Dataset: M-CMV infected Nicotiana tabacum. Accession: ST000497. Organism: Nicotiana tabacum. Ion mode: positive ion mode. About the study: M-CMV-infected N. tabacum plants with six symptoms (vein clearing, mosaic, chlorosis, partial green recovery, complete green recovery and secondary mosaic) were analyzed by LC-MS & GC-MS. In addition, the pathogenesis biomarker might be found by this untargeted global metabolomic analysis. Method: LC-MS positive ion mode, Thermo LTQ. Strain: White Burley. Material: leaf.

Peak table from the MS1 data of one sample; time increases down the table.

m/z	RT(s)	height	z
387.4	311	2.0e4	-
405.2	311	1.5e4	-
943.6	311	1.5e4	-
527.7	311	1.4e4	-
759.0	311	1.4e4	-
729.8	311	1.3e4	-
529.5	312	4.4e4	1
437.5	312	4.1e4	-
229.3	312	3.8e4	-
524.3	312	3.7e4	1
878.0	312	2.6e4	-
464.2	312	2.6e4	1
233.2	312	1.9e4	-
308.5	312	1.3e4	-
243.4	312	5.3e4	-
370.1	312	4.3e4	-
315.3	312	3.9e4	-
489.6	312	3.0e4	-
265.3	312	2.7e4	-
216.1	312	2.7e4	-
331.4	312	2.6e4	-
469.6	312	2.1e4	-
853.5	312	2.1e4	-
681.6	313	2.0e4	-
191.1	313	1.8e4	-
805.3	313	1.4e4	-
259.2	313	1.2e4	-
368.7	313	3.9e4	-
407.5	313	3.2e4	-
300.4	313	2.5e4	-
351.5	313	2.3e4	-
260.2	313	2.3e4	-
162.1	313	2.3e4	-
767.2	313	2.1e4	-
769.4	313	2.0e4	-
928.1	313	1.9e4	-
883.2	313	1.8e4	-
717.3	313	1.5e4	-
336.3	313	1.4e4	-
826.1	313	1.3e4	-
775.9	313	1.3e4	-
479.3	313	1.3e4	-
799.0	313	1.2e4	-
457.1	314	6.0e4	1
374.1	314	5.4e4	-
344.3	314	5.1e4	-
327.3	314	3.9e4	-
724.3	314	2.4e4	-
379.3	314	2.4e4	-
766.2	314	2.3e4	-
975.8	314	2.3e4	1
862.7	314	1.9e4	-
264.2	314	1.3e4	-
794.8	314	2.4e4	-
855.4	314	1.7e4	-
724.7	314	1.6e4	-
888.6	314	1.5e4	-
740.4	314	1.2e4	1
904.0	314	6.9e4	1
910.7	314	3.1e4	-
363.5	314	3.1e4	1
991.0	314	2.2e4	-
406.1	314	1.9e4	-
718.3	314	1.7e4	-
993.1	314	1.5e4	-
862.0	314	1.5e4	-
222.3	314	1.2e4	-
683.3	315	4.7e4	1
376.3	315	4.7e4	-
375.3	315	3.1e4	-
321.4	315	3.0e4	-
262.2	315	2.7e4	-
624.4	315	2.6e4	-
94.2	315	2.0e4	-
623.6	315	1.9e4	-
381.4	315	1.8e4	-
382.6	315	1.2e4	-
683.0	315	4.6e4	1
302.3	315	3.8e4	-
299.3	315	3.4e4	-
856.7	315	2.6e4	-
354.4	315	2.5e4	-
854.7	315	2.2e4	-
685.4	315	1.8e4	-
835.7	315	1.4e4	-
601.3	315	1.3e4	-
729.5	316	3.7e4	1
857.7	316	2.9e4	-
768.4	316	2.3e4	-
621.6	316	1.5e4	-
919.0	316	1.5e4	-
928.8	316	1.5e4	1
373.5	316	1.4e4	-
892.0	316	1.4e4	-
809.8	316	1.3e4	-
667.2	316	4.4e4	-
478.3	316	4.1e4	-
483.5	316	2.8e4	-
308.3	316	1.6e4	-
355.1	316	5.2e4	-
666.4	316	3.0e4	-
878.3	316	2.2e4	-
769.1	316	1.7e4	-
675.6	317	2.6e4	-
283.4	317	1.6e4	-
187.2	317	1.4e4	-
631.4	317	1.3e4	-
739.4	317	1.2e4	-
903.5	317	2.8e4	-
681.9	317	2.5e4	-
263.3	317	1.5e4	-
711.6	317	1.4e4	-
708.1	318	3.7e4	1
705.8	318	3.2e4	-
384.2	318	2.7e4	1
679.9	318	2.4e4	-
389.4	318	2.3e4	-
826.6	318	1.4e4	-
621.4	318	1.3e4	-
385.2	318	1.2e4	-
342.5	318	3.2e4	-
765.7	318	3.0e4	-
681.3	318	2.8e4	-
768.1	318	2.5e4	-
193.1	318	2.0e4	-
267.3	318	1.9e4	-
902.6	318	1.9e4	-
920.9	318	1.8e4	-
812.8	318	1.7e4	-
976.7	318	1.7e4	-
917.4	318	1.7e4	-
261.3	318	1.7e4	-
901.8	318	1.5e4	-
914.7	318	1.5e4	-
856.1	318	1.5e4	-
793.6	318	1.4e4	-
383.4	318	1.3e4	-
984.2	318	1.3e4	1
907.7	318	3.7e4	-
526.8	318	3.3e4	-
859.6	318	2.0e4	-
494.9	318	1.6e4	-
962.5	318	1.5e4	-
685.4	318	1.4e4	-
327.3	319	6.6e4	1
255.4	319	5.5e4	-
743.5	319	3.5e4	-
601.6	319	3.0e4	-
766.5	319	2.8e4	-
604.8	319	2.8e4	-
312.2	319	2.7e4	-
600.5	319	2.5e4	-
277.3	319	2.4e4	-
773.8	319	2.4e4	-
665.5	319	1.5e4	-
832.8	319	1.4e4	-
947.6	319	1.4e4	-
987.0	319	1.3e4	-
294.2	319	5.0e4	-
879.2	319	2.8e4	-
149.0	319	2.5e4	-
615.9	319	2.4e4	-
567.6	319	2.3e4	-
406.6	319	1.7e4	-
617.8	319	1.7e4	-
586.8	319	1.6e4	-
995.9	319	1.5e4	1
988.9	319	1.5e4	-
940.5	319	1.3e4	-
797.8	319	1.2e4	-
293.3	320	5.5e4	-
322.4	320	4.4e4	-
503.6	320	3.3e4	-
310.2	320	2.5e4	-
638.9	320	2.5e4	-
615.0	320	2.3e4	-
959.0	320	2.1e4	-
593.6	320	2.0e4	-
569.9	320	1.8e4	-
921.8	320	1.7e4	-
405.5	320	1.5e4	-
568.4	320	1.4e4	-
865.7	320	1.4e4	-
993.8	320	1.3e4	-
810.8	320	1.3e4	-
982.3	320	1.2e4	1
571.0	321	3.1e4	-
964.8	321	1.7e4	-
691.0	321	1.5e4	-
441.1	321	1.3e4	-
949.4	321	1.2e4	-
737.8	321	1.7e4	-
958.6	321	1.6e4	-
621.7	321	1.4e4	-
825.6	321	1.4e4	-
956.8	321	1.2e4	-
554.7	321	4.9e4	1
421.5	321	3.3e4	1
631.9	321	2.0e4	-
895.8	321	1.8e4	-
813.6	321	1.6e4	-
859.8	322	2.3e4	-
856.1	322	1.4e4	-
104.9	322	2.0e4	-
959.8	322	1.9e4	-
244.2	322	1.8e4	-
362.2	322	1.5e4	-
923.7	322	1.5e4	1
925.9	322	1.5e4	1
963.9	322	1.3e4	-
211.3	322	1.3e4	-
550.9	323	5.8e4	1
965.8	323	5.0e4	1
300.3	323	4.6e4	-
687.8	323	4.2e4	1
932.7	323	4.2e4	-
908.8	323	2.4e4	-
862.5	323	2.2e4	-
885.0	323	2.1e4	-
626.2	323	2.1e4	-
911.8	323	1.8e4	-
276.2	323	1.8e4	-
612.8	323	1.8e4	-
961.5	323	1.8e4	-
969.8	323	1.7e4	1
934.7	323	1.5e4	-
101.1	323	1.3e4	-
341.3	323	1.3e4	-
268.3	323	1.3e4	-
118.9	323	1.3e4	-
264.2	323	1.3e4	-
829.9	323	1.2e4	-
386.1	323	4.9e4	1
308.2	323	2.2e4	-
907.2	323	2.0e4	-
765.5	323	1.4e4	-
626.6	323	1.4e4	-
265.3	323	1.2e4	-
978.0	323	1.2e4	-
767.2	324	5.8e4	1
385.5	324	1.4e4	-
275.4	324	1.3e4	-
878.0	324	3.0e4	-
179.2	324	1.7e4	-
855.2	324	1.5e4	-
632.5	324	5.9e4	-
766.2	324	4.1e4	-
717.7	324	3.4e4	-
231.2	324	3.4e4	-
179.5	324	2.4e4	-
883.8	324	2.3e4	-
960.5	324	2.3e4	-
860.7	324	2.2e4	-
215.3	324	2.2e4	-
924.0	324	2.2e4	-
927.7	324	2.1e4	-
541.7	324	2.1e4	-
233.2	324	1.8e4	-
419.3	324	1.6e4	-
929.8	324	1.5e4	-
402.5	324	1.5e4	-
825.9	324	1.4e4	-
992.0	324	1.4e4	-
396.5	324	1.4e4	-
715.4	324	1.3e4	-
651.1	324	1.3e4	-
704.6	324	1.3e4	-
607.4	324	1.2e4	-
633.6	325	6.3e4	-
934.5	325	5.4e4	1
992.8	325	4.6e4	-
630.6	325	3.1e4	-
906.1	325	2.9e4	-
863.3	325	2.4e4	-
828.1	325	1.9e4	-
610.3	325	1.5e4	-
334.2	325	1.4e4	-
342.3	325	1.4e4	-
947.7	325	1.2e4	-
630.0	325	6.4e4	-
479.6	325	6.1e4	-
628.2	325	4.3e4	-
903.6	325	4.1e4	-
854.3	325	3.0e4	-
602.4	325	2.5e4	-
663.6	325	1.9e4	-
664.4	326	3.1e4	-
286.4	326	3.0e4	-
595.3	326	2.9e4	-
394.4	326	1.7e4	-
581.3	326	1.6e4	-
390.4	326	1.6e4	-
648.9	326	1.6e4	-
285.3	326	1.5e4	-
690.6	326	1.3e4	-
913.9	326	2.3e4	-
409.4	326	2.1e4	-
737.8	326	1.6e4	-
395.3	326	1.5e4	-
646.4	326	1.3e4	-
876.9	326	1.3e4	-
882.9	327	2.1e4	-
819.8	327	1.5e4	-
931.8	327	6.6e4	-
765.8	327	3.5e4	-
258.2	327	2.0e4	-
314.3	327	1.5e4	-
912.8	327	1.3e4	-
711.3	327	1.3e4	-
920.6	327	1.3e4	-
241.2	327	1.2e4	-
924.7	327	1.2e4	-
953.7	327	1.2e4	-
967.1	327	1.2e4	-
348.3	328	1.7e4	-
332.2	328	3.5e4	-
863.9	328	1.9e4	-
853.4	328	1.6e4	-
719.9	328	1.6e4	-
695.9	328	1.4e4	-
809.8	328	1.3e4	-
979.5	328	1.2e4	-
192.6	328	1.8e4	-
989.8	328	1.6e4	-
618.7	328	1.6e4	-
900.7	328	1.2e4	-
321.4	329	5.1e4	-
299.3	329	4.9e4	-
904.0	329	3.6e4	-
879.6	329	2.8e4	-
896.1	329	1.5e4	-
718.1	329	1.4e4	-
616.3	329	1.3e4	-
833.9	329	1.2e4	-
318.2	329	6.8e4	-
322.3	329	6.5e4	-
935.3	329	6.5e4	1
302.3	329	4.6e4	-
881.8	329	3.7e4	-
233.2	329	2.5e4	-
231.3	329	2.4e4	-
215.2	329	2.0e4	-
315.4	329	1.9e4	-
621.7	329	1.7e4	-
898.7	329	1.5e4	-
419.7	329	1.4e4	-
639.5	329	1.2e4	-
747.6	330	2.7e4	-
615.6	330	1.9e4	-
599.1	330	1.8e4	-
922.8	330	1.6e4	-
408.0	330	1.5e4	-
946.6	330	1.3e4	1
825.5	330	1.3e4	-
861.9	330	2.6e4	-
619.6	330	2.4e4	-
690.3	330	1.8e4	-
614.5	330	1.6e4	-
873.1	330	1.4e4	-
793.8	330	5.5e4	-
393.4	330	3.9e4	1
680.7	330	3.6e4	-
879.0	330	2.6e4	-
902.6	330	2.3e4	-
777.3	330	2.2e4	-
160.4	330	2.2e4	-
319.2	330	2.0e4	-
814.2	330	1.8e4	-
845.8	330	1.7e4	-
916.4	330	1.6e4	-
840.4	330	1.5e4	-
613.4	330	1.5e4	-
392.5	330	1.5e4	-
924.4	330	1.4e4	-
422.3	330	1.2e4	-
542.6	330	1.2e4	-
745.7	331	4.9e4	1
294.5	331	2.5e4	-
663.3	331	2.0e4	-
868.4	331	1.6e4	1
841.5	331	1.3e4	-
639.8	331	1.3e4	-
601.3	331	6.2e4	1
384.4	331	4.3e4	-
555.9	331	2.3e4	-
685.5	331	2.2e4	-
766.8	331	2.1e4	-
583.5	331	2.1e4	-
584.4	331	1.8e4	-
591.6	331	1.5e4	-
363.3	331	1.5e4	-
535.8	331	1.5e4	-
640.6	331	1.4e4	-
601.7	332	4.1e4	1
706.0	332	3.8e4	-
672.3	332	3.8e4	-
671.5	332	3.0e4	-
328.4	332	2.5e4	-
326.3	332	2.2e4	-
635.7	332	2.1e4	-
